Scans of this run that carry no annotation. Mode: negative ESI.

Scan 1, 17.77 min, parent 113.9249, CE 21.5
113.9248 999
68.9942 715
69.9976 618
69.8837 138
97.9299 115
59.0489 23
57.0329 16
106.1135 14

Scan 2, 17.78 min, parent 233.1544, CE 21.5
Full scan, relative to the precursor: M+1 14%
233.1540 999
200.9391 21
159.0655 19
188.9412 18
201.9404 16
186.9460 10
83.0485 9
134.0457 9
160.9290 8
59.9923 8

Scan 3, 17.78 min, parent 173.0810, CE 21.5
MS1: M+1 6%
173.0810 999
111.0802 666
129.8781 198
116.9269 113
99.9243 88
115.9194 72
129.0544 56
59.0123 52
100.9322 50
129.0906 47

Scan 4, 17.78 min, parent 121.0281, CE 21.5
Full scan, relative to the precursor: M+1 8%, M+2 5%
121.0281 999
94.0283 60
54.9143 19

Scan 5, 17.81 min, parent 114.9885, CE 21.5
99.9243 999
68.9942 231
97.9298 113
71.0122 18
105.0443 13
69.9859 12

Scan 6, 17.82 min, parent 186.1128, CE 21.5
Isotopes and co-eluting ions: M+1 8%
186.1127 999
125.0959 666
158.8920 174
142.8968 120
127.8883 35
141.9039 33
139.8882 27
142.0940 25
59.0121 18
132.9588 18

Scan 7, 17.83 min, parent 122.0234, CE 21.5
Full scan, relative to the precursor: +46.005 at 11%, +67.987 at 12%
122.0234 999
94.0284 394
57.9602 48
113.1206 42
53.9418 38
56.0331 35

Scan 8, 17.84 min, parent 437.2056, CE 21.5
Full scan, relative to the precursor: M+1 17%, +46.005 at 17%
112.9842 999
68.9940 106
132.8244 60
127.9654 51
126.1534 51
172.0991 48
306.2127 48
61.8919 48

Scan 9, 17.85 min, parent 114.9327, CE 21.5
114.9327 999
99.9243 641
68.9942 230
97.9297 111
71.0487 26
71.0122 22
106.9288 13

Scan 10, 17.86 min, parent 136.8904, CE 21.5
136.8905 999
93.0331 250

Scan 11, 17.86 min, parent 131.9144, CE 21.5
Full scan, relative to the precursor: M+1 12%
115.9193 999
100.9322 66
99.9243 55

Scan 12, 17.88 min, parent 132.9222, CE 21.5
115.9193 999
132.9221 185
100.9322 83
116.9196 48

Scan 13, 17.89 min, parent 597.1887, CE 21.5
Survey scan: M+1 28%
158.9744 999
115.9194 456
100.9322 158
112.9842 122
211.0091 40
230.9998 38
71.9608 37
145.9287 34

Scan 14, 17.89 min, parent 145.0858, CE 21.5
115.9193 999
100.9322 587
116.9195 97
99.9243 57
101.9324 55
83.0488 45
101.0594 40
71.0177 39
116.9273 38
145.0859 35

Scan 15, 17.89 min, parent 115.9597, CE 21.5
99.9243 999
71.0423 91
115.9585 55

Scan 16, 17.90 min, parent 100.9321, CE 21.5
100.9321 999
99.9243 332
100.9246 311
100.9031 8
101.0226 7
100.8975 7
100.9637 6

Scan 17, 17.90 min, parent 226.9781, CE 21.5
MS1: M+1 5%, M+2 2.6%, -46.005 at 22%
112.9842 999
68.9943 69
183.1404 19
209.1188 18
158.9746 17
167.0009 14
183.1007 13
69.0758 13
94.9009 13
109.0412 12

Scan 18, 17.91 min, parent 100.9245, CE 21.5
100.9321 999
99.9243 349
100.9246 317
100.8992 6

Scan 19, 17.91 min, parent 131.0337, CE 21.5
113.9250 999
87.0436 430
99.9243 235
85.0643 188
131.0336 170
113.0227 54
128.1567 46

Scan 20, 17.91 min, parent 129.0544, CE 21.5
85.0279 999
99.9243 609
129.0545 428
101.0227 419
84.9371 175

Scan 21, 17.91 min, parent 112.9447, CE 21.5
68.9942 999
59.0487 13
70.4386 12

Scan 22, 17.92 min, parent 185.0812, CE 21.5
156.8937 999
141.0910 819
140.8987 666
185.0811 498
70.0474 369
125.0959 130
70.0431 94
127.8883 83
139.8880 68
167.0712 55

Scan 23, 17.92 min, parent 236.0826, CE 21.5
178.0396 999
176.0240 665
174.0092 236
203.9402 230
204.9401 222
103.9188 192
91.9298 171
236.0837 138
112.9845 105
190.9286 88

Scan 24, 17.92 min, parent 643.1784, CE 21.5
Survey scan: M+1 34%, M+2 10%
158.9745 999
115.9193 586
100.9322 145
596.5573 69
173.8924 63
351.8443 60
64.0723 58
417.9374 57

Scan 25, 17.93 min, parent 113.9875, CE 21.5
68.9942 999
69.9976 916
97.9299 211
113.9874 178
59.0487 31

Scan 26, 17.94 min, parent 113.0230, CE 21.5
68.9942 999
59.0487 14

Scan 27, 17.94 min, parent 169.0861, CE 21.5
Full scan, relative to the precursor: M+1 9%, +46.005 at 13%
125.0959 999
68.9271 711
169.0861 427
71.0486 94
125.0596 74
97.0645 58
126.0989 25

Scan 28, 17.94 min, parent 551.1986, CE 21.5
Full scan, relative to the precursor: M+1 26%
112.9842 999
68.9942 121
70.8951 90
273.9769 22
174.0070 22
114.8460 19
77.1101 17

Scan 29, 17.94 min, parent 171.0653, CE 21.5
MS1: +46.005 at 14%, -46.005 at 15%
127.0751 999
171.0660 439
109.0644 175
127.1113 163
111.0797 101
59.0124 72
120.1314 66

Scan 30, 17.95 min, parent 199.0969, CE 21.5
199.0970 999
155.1068 727
156.8943 444
71.0718 315
166.8903 274
182.8584 263
71.0755 221
110.9416 214
96.9246 156
71.0788 110

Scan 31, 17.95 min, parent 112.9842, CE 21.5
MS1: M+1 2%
68.9942 999
112.9842 102
59.0485 12

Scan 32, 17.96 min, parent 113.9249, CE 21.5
113.9249 999
68.9942 670
69.9976 646
97.9299 145
69.8840 131
59.0486 32
57.0331 22

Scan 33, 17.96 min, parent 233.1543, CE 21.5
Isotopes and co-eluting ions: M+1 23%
233.1539 999
159.0649 15
201.9390 10

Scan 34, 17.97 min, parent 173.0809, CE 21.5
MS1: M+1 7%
173.0810 999
111.0801 621
129.8781 202
116.9271 109
99.9243 107
115.9192 72
59.0123 50
129.0907 46
129.0542 44
100.9320 40

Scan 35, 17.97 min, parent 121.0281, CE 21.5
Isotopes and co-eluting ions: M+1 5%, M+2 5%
121.0281 999
94.0283 51
52.9941 25

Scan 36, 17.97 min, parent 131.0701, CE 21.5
113.9248 999
87.0436 587
70.0543 513
131.0701 322
99.9244 212
85.0644 195
113.0231 88
52.9857 69
98.9381 57

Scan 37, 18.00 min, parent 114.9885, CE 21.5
99.9243 999
68.9942 276
97.9298 112
70.9255 42
70.9298 36
98.0232 26
114.9884 18
83.9294 16
71.0487 15

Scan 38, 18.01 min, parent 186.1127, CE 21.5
186.1127 999
125.0958 594
158.8919 160
142.8971 135
127.8881 32
142.0944 28
97.0645 27
139.8880 25
169.0868 21
141.9037 19

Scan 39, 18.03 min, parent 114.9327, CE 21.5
114.9327 999
99.9243 737
68.9942 275
97.9300 124
59.0123 18
71.0121 17
71.0487 15
94.0738 14
71.0317 12
90.9586 12

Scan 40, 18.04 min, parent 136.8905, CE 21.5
136.8904 999
93.0331 206

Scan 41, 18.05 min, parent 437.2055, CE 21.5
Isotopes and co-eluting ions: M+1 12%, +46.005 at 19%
112.9842 999
68.9941 130
426.1750 37
220.0559 30
200.7810 30
74.0458 28

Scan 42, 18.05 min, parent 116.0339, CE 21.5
99.9243 999
100.9244 50

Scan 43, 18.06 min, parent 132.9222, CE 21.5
115.9194 999
132.9222 179
100.9322 70
116.9195 34

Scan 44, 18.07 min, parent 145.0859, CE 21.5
115.9193 999
100.9322 515
116.9193 111
101.9324 51
99.9241 50
145.0857 43
101.0593 37
116.9271 35
83.0486 34
99.0801 28

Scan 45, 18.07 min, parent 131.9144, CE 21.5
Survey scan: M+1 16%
115.9193 999
68.8701 198
100.9322 61
99.9244 56
68.8743 42
97.2667 20

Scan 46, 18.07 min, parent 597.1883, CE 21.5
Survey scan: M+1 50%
158.9744 999
115.9193 386
100.9320 185
112.9840 103
112.0697 44
258.8352 44
273.2365 44
222.7804 44
250.2473 41

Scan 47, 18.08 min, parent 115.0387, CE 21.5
99.9243 999
68.9942 233
97.9298 139
71.0694 50
71.0740 34
115.0389 23
71.0490 18
71.0772 16

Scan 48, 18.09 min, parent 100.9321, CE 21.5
100.9321 999
83.9291 5

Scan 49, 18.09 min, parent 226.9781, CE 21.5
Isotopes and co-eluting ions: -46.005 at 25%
112.9842 999
71.0673 105
68.9942 45
209.1181 31
158.9745 27
187.8704 20
147.0128 19

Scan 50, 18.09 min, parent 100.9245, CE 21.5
100.9321 999
99.9243 349
100.9246 312
101.0230 8
100.9028 6
100.8966 6
100.9648 6

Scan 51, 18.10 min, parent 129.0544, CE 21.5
85.0280 999
99.9242 538
129.0545 457
101.0231 399
85.0643 204

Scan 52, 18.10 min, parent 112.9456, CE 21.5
68.9942 999
59.0487 12

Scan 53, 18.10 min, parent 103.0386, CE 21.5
57.0331 999
103.0385 278
59.0486 191
100.9245 141

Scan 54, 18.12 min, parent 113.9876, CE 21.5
68.9942 999
69.9976 829
113.9879 184
97.9298 179
59.0487 30
57.0330 26
62.9337 19

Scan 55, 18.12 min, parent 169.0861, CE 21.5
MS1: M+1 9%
125.0958 999
169.0862 394
70.8918 83
71.0485 82
97.0643 57
125.0597 53
70.8959 51
123.0797 34
83.0486 34
126.0988 26

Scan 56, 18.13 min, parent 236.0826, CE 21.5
178.0398 999
176.0241 878
91.9298 239
103.9188 217
236.0833 194
174.0077 186
204.9404 161
203.9404 133
145.9297 124
233.1648 87

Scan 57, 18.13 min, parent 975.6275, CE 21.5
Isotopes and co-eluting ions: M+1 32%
158.9744 999
115.9193 412
159.9748 245
100.9321 127
116.9196 86
101.9323 34
116.9271 16
99.9242 13
490.4439 10

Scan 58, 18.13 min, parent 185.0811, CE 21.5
156.8938 999
141.0909 833
140.8987 598
185.0812 534
125.0961 273
141.9037 125
123.0804 113
139.8886 108
127.8885 82
138.8888 79

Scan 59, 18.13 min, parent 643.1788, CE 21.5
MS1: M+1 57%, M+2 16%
158.9745 999
115.9193 507
100.9319 237
247.2906 58
460.3488 52
272.2969 50
155.9497 50
281.7156 47
334.7247 46
329.0318 45

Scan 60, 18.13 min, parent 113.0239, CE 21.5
68.9942 999
59.0487 11

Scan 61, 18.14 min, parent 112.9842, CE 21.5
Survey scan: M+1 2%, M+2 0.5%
68.9942 999
112.9842 100
70.4411 18
59.0486 13

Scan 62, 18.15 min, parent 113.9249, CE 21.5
113.9249 999
68.9942 537
69.9976 488
97.9299 136
57.0330 15
59.0486 11
66.9357 11
72.9137 10

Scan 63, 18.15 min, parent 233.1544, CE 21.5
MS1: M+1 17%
233.1539 999
159.0651 17
97.0645 12
201.9401 11
130.1449 9
188.9413 9
144.9504 9
136.0919 8
212.2160 8

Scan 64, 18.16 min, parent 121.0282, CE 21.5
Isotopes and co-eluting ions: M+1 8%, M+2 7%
121.0282 999
94.0283 79
54.9993 18

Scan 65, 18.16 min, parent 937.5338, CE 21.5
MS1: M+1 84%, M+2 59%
937.5334 999
541.2099 157
891.5291 94
612.2238 24
613.2311 15
526.1886 12
219.1525 12
475.5609 7
540.1994 7
784.5147 7

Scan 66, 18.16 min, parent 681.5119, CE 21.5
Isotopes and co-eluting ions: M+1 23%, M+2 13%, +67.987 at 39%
279.2334 999
71.0740 957
71.0774 783
71.0697 666
83.0485 618
628.2943 389

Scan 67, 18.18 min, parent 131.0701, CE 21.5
113.9248 999
87.0438 438
131.0699 345
99.9244 341
85.0643 205
98.9374 89

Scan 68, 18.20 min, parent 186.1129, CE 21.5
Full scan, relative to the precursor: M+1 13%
186.1127 999
125.0958 667
158.8919 157
142.8970 109
139.8885 50
141.9043 43
127.8878 30
169.0863 28
142.0941 24
126.0987 21

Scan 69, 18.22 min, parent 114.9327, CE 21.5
114.9327 999
99.9243 773
68.9942 260
97.9298 129
77.9875 14
60.0682 13

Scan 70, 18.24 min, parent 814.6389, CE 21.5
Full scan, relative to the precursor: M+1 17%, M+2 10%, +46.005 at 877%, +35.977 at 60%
814.6423 999
410.3640 894
89.0229 671
119.0336 482
101.0229 404
179.0552 312
59.0123 293
71.0124 248
113.0229 187
161.0444 117

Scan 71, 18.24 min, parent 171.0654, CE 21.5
127.0751 999
171.0654 345
70.9612 288
109.0646 149
127.1115 108
111.0803 94
83.0489 62
96.9039 53

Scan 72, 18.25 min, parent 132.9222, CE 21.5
115.9193 999
132.9222 192
100.9322 70
116.9195 49

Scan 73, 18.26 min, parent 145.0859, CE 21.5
115.9193 999
100.9322 523
116.9196 114
101.0593 71
145.0858 68
83.0488 59
101.9324 50
99.9244 40
99.0802 38
116.9272 36

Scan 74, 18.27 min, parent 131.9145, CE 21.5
115.9193 999
99.9243 87
100.9320 53
104.8750 11

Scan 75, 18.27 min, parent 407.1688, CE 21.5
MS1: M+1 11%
112.9841 999
70.1352 441
70.1393 138
119.6455 68
89.1442 68
61.6921 67
68.9942 65
76.1918 62

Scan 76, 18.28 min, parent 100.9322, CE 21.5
100.9321 999
99.9243 343
100.9246 329
101.0230 9
100.9612 6
100.9676 6

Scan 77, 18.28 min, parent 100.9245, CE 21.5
100.9246 999
57.0331 14

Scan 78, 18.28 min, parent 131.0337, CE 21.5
113.9250 999
87.0437 742
99.9243 348
131.0338 339
85.0644 324
108.9650 76
52.9648 67
54.0580 67
69.0328 60

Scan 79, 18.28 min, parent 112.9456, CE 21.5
68.9942 999
59.0487 13

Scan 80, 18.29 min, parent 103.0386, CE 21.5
57.0331 999
103.0386 389
100.9244 220
59.0487 194
59.0123 83

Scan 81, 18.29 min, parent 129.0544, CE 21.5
85.0279 999
99.9242 585
129.0541 375
101.0228 254

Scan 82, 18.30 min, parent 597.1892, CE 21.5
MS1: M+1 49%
158.9744 999
115.9195 487
100.9322 180
71.0745 118
71.0776 110
71.0688 102
112.9843 98
454.9151 52

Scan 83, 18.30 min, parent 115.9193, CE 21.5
115.9193 999
99.9243 125

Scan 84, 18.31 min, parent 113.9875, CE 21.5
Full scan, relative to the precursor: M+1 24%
68.9942 999
69.9976 814
113.9876 179
97.9296 138
59.0486 38
57.0329 26
105.9470 18
85.8931 16

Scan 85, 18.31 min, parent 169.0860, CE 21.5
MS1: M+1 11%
125.0958 999
169.0860 402
71.0487 115
125.0591 58
97.0645 54
123.0801 46
69.0331 40
141.0910 38
83.0487 38
126.0983 36

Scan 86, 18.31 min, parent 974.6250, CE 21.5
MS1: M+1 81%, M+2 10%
158.9744 999
115.9193 436
100.9322 147
69.9435 97
116.9275 15
156.9796 13
201.9622 11
934.3181 10
258.8345 10

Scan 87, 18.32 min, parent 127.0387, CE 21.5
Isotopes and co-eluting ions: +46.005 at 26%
70.9100 999
83.0488 854
127.0389 662

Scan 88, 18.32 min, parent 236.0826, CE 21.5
178.0399 999
176.0243 839
174.0097 242
91.9297 235
204.9393 232
236.0836 212
103.9187 192
203.9410 187
112.9846 130
135.9929 96

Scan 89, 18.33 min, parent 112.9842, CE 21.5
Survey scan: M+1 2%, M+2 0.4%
68.9942 999
112.9842 97
59.0487 13

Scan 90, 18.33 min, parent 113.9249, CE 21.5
113.9249 999
68.9942 976
69.9976 902
97.9299 111
59.0487 30
57.0331 28

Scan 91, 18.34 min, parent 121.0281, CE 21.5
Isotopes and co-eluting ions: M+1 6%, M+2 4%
121.0282 999
94.0284 74
78.0978 25
80.9562 19
85.9450 18

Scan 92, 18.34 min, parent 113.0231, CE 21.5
68.9942 999
59.0488 14

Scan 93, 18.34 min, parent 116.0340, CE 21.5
99.9243 999
73.0279 45
100.9242 35

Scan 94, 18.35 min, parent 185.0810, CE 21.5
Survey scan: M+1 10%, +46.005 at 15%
68.9271 999
156.8936 707
141.0910 645
140.8987 501
185.0812 484
125.0958 165
123.0803 82
141.9040 64
139.8879 46
94.9583 40

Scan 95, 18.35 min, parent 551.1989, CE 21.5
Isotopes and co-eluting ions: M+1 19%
112.9842 999
70.9636 151
68.9943 90
271.3128 28
143.9035 28
289.2055 27

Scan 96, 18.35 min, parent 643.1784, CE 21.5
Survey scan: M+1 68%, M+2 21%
158.9744 999
115.9193 449
100.9321 242
71.0718 123
71.0760 81
481.3173 45
115.8665 43
376.3854 38
390.7734 36
195.0385 33

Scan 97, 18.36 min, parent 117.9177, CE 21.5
99.9243 999
117.9177 418
100.9245 149
101.9226 51
110.0637 13

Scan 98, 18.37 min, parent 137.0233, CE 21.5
137.0233 999
93.0332 981
108.0203 234
94.0278 146
116.8405 131

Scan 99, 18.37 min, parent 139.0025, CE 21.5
139.0036 999
111.0073 739
96.9587 385
95.9022 248
119.0337 228
68.0916 228
129.1001 219
61.9702 217

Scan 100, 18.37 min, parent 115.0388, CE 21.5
99.9243 999
68.9942 289
97.9299 97
115.0385 21
59.0123 20

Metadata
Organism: Solanum lycopersicum
Acquired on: Thermo Q Exactive Plus Orbitrap
Sample: treatment: control (no waterlogging); material: roots; extract: isopropanol/chloroform/methanol lipid extraction; method: C30 reversed phase, negative mode; strain: Moneymaker; chromatography: Reversed phase; Thermo Accucore C30 (150 x 2.1mm,2.6um)
Study: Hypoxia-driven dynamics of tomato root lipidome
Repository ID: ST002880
